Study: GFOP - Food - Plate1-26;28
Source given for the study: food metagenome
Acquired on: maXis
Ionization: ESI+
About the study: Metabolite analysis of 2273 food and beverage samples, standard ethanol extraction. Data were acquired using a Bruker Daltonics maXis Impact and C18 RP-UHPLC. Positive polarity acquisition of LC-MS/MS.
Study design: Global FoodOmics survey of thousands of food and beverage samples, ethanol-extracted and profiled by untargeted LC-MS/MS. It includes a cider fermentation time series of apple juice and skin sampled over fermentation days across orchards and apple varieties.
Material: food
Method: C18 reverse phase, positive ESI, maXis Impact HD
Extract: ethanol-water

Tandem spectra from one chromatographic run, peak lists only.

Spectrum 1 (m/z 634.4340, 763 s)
mz,intensity
634.435,100

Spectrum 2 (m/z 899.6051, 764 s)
mz,intensity
899.602,100
311.295,5
895.687,2
896.692,2
312.299,2
898.090,1
897.597,1
133.087,1
897.700,1

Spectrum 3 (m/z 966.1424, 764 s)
mz,intensity
966.141,100
311.294,5
963.630,1
964.126,1
312.296,1

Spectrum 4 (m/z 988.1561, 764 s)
mz,intensity
988.155,100
311.294,6
312.297,2
986.135,1
985.675,1

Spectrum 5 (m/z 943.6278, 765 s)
mz,intensity
943.628,100
311.294,7
312.298,2

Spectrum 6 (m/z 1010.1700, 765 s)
mz,intensity
1010.168,100
311.295,6
1007.184,1
1008.158,1
312.294,1
966.144,1
1007.683,1
922.114,1
944.122,1
943.625,1

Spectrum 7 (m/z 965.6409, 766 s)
mz,intensity
965.641,100
311.296,7
312.298,1
963.652,1
963.160,1
964.140,1

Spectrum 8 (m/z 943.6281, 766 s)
mz,intensity
943.627,100
311.295,5
312.296,1

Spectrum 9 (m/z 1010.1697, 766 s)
mz,intensity
1010.168,100
311.295,6
1008.651,1
922.113,1
1007.651,1
312.303,1
944.134,1
944.622,1
965.654,1
966.136,1

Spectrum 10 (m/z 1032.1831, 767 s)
mz,intensity
1032.181,100
311.296,6
987.644,1
965.647,1
944.638,1
945.129,1
1030.152,1
944.133,1
966.129,1
966.639,1

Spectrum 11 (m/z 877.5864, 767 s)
mz,intensity
877.587,100
311.296,5
312.298,1

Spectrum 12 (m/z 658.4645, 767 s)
mz,intensity
658.465,100
656.949,2
311.295,1
656.457,1
283.262,1

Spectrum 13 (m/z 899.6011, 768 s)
mz,intensity
899.602,100
311.294,5
312.297,1

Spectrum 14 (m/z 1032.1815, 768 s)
mz,intensity
1032.182,100
311.294,7
966.140,1
312.299,1
1030.677,1
944.631,1
965.647,1
945.136,1
944.123,1
943.619,1

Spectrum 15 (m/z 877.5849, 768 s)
mz,intensity
877.589,100
311.295,5
312.299,1
875.576,1

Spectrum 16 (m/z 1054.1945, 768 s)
mz,intensity
1054.195,100
311.296,8
966.643,3
987.656,3
988.144,3
988.648,3
966.149,2
1052.238,2
967.148,1
1052.679,1

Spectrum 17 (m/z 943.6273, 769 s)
mz,intensity
943.628,100
311.295,5
312.300,1

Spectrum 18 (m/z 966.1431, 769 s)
mz,intensity
966.142,100
311.296,6
312.298,1
900.103,1

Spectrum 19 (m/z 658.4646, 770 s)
mz,intensity
658.465,100
656.454,3
656.946,2
283.261,2
311.291,1

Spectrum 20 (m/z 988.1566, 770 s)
mz,intensity
988.156,100
311.296,6
312.297,1
921.617,1
922.115,1
922.612,1

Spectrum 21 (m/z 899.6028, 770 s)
mz,intensity
899.601,100
311.294,5
312.298,1

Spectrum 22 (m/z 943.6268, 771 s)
mz,intensity
943.626,100
311.295,6
312.298,2
878.085,1
877.589,1

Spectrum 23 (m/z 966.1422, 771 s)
mz,intensity
966.142,100
311.295,5
312.298,1
899.595,1
900.108,1

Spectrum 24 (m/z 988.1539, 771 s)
mz,intensity
988.154,100
311.295,6
312.298,2
921.616,1
922.113,1
944.139,1
985.680,1

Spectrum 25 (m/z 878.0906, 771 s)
mz,intensity
878.089,100
311.295,6
312.297,2
876.571,1

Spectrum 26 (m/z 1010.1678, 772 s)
mz,intensity
1010.168,100
311.295,6
944.123,2
312.299,2
943.633,1
922.116,1
944.628,1
313.301,1
1008.597,1
1008.158,1

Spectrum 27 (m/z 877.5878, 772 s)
mz,intensity
877.588,100
311.294,5
312.296,1

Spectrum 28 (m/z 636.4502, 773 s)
mz,intensity
636.451,100
283.263,2
311.293,1
634.441,1
634.944,1
633.453,1

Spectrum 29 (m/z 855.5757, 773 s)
mz,intensity
855.574,100
311.294,5
312.298,1

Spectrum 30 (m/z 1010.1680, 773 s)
mz,intensity
1010.167,100
311.295,6
944.132,1
943.635,1
312.300,1
944.627,1
922.619,1
1007.188,1
965.640,1
1008.171,1

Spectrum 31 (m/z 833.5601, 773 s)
mz,intensity
833.561,100
311.294,5
312.298,1

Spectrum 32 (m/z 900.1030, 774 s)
mz,intensity
900.103,100
311.294,4
312.296,1

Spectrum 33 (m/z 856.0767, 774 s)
mz,intensity
856.076,100
311.295,5
312.299,1

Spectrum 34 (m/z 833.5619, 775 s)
mz,intensity
833.562,100
311.295,4
312.297,1

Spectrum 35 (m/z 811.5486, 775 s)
mz,intensity
811.549,100
311.295,6
808.640,1
312.296,1
133.085,1

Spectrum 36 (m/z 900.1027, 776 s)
mz,intensity
900.102,100
311.295,5
312.299,1
833.561,1

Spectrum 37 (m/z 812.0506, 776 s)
mz,intensity
812.050,100
311.293,5
312.297,2
810.535,1
808.661,1

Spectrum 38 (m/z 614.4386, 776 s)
mz,intensity
614.437,100
612.423,2

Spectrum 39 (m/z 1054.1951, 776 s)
mz,intensity
1054.193,100
311.295,5
988.153,5
987.652,3
966.145,3
988.660,2
966.638,2
1010.165,2
943.617,1
312.294,1

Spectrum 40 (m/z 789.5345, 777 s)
mz,intensity
789.535,100
311.295,5
787.605,2
787.528,1

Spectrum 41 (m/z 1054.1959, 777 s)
mz,intensity
1054.193,100
311.294,8
988.149,4
987.648,4
966.640,2
988.657,2
966.142,2
899.604,1
989.148,1
1010.159,1

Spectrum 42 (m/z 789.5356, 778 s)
mz,intensity
789.534,100
311.295,3
787.600,2
787.519,1
312.303,1

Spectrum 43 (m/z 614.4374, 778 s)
mz,intensity
614.437,100
613.427,4

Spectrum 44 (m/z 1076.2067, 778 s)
mz,intensity
1076.207,100
1009.668,7
311.295,6
1010.165,4
1010.668,3
988.659,3
988.154,3
1073.735,2
312.298,2
987.653,2

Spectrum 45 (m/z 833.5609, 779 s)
mz,intensity
833.561,100
311.295,5
312.298,1

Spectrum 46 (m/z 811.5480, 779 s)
mz,intensity
811.547,100
311.295,5
312.297,1
808.545,1
809.789,1

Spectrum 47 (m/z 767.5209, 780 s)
mz,intensity
767.521,100
311.293,5
764.608,3
764.514,2

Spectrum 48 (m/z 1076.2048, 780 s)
mz,intensity
1076.207,100
988.653,8
311.294,8
1009.660,5
1010.171,4
988.160,4
1010.665,4
1073.728,3
922.610,2
1031.686,2

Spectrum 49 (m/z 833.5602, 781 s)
mz,intensity
833.560,100
311.294,5
312.297,1
831.551,1

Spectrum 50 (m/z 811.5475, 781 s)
mz,intensity
811.547,100
311.294,4
808.553,1
312.296,1

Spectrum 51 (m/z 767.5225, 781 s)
mz,intensity
767.521,100
311.297,5
764.510,3
765.498,2
764.608,2
312.293,1

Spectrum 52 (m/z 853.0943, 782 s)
mz,intensity
311.294,100
312.297,24
811.547,11
812.052,6
789.536,5

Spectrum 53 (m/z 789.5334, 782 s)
mz,intensity
789.532,100
311.294,5
312.298,1
786.512,1
787.024,1
787.513,1
788.030,1

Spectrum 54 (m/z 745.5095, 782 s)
mz,intensity
745.510,100
743.576,17
311.294,5
312.293,3
743.506,3

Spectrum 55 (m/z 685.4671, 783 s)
mz,intensity
685.469,100
297.278,5
311.291,3

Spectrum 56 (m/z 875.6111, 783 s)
mz,intensity
311.294,100
833.561,20
312.298,19
834.061,17
811.545,14
789.535,14
790.034,12
834.564,12
812.043,10
481.261,6

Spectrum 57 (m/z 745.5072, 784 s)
mz,intensity
745.510,100
743.582,13
311.295,6
725.472,3
724.796,3
725.130,3
467.313,2

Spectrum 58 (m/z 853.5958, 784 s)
mz,intensity
311.293,100
312.297,30
811.548,17
812.052,15
768.021,10
789.533,9
812.548,8
767.525,6
790.039,6
437.235,5

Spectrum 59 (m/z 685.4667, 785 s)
mz,intensity
685.467,100
297.277,6

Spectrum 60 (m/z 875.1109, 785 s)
mz,intensity
311.294,100
790.033,35
833.561,30
834.061,30
789.531,27
834.563,25
312.298,24
811.545,21
790.531,13
812.052,13

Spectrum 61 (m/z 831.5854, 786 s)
mz,intensity
311.294,100
312.298,19
790.031,15
789.536,13
790.538,9
746.009,8
745.507,6
481.262,5
527.391,5
767.527,5

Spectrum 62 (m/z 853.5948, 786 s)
mz,intensity
311.295,100
812.049,30
767.522,29
811.545,29
312.298,21
812.550,18
768.020,17
790.032,9
851.718,9
813.054,8

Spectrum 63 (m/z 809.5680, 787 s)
mz,intensity
311.294,100
312.294,24
767.518,15
768.027,13
754.821,10
754.484,8
148.998,7
754.155,7
437.236,6
768.525,6

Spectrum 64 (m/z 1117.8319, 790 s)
mz,intensity
1117.833,100
226.950,6
311.287,3
1032.169,3
216.924,3
545.242,3
158.964,3
294.939,3
283.255,3
1114.717,3
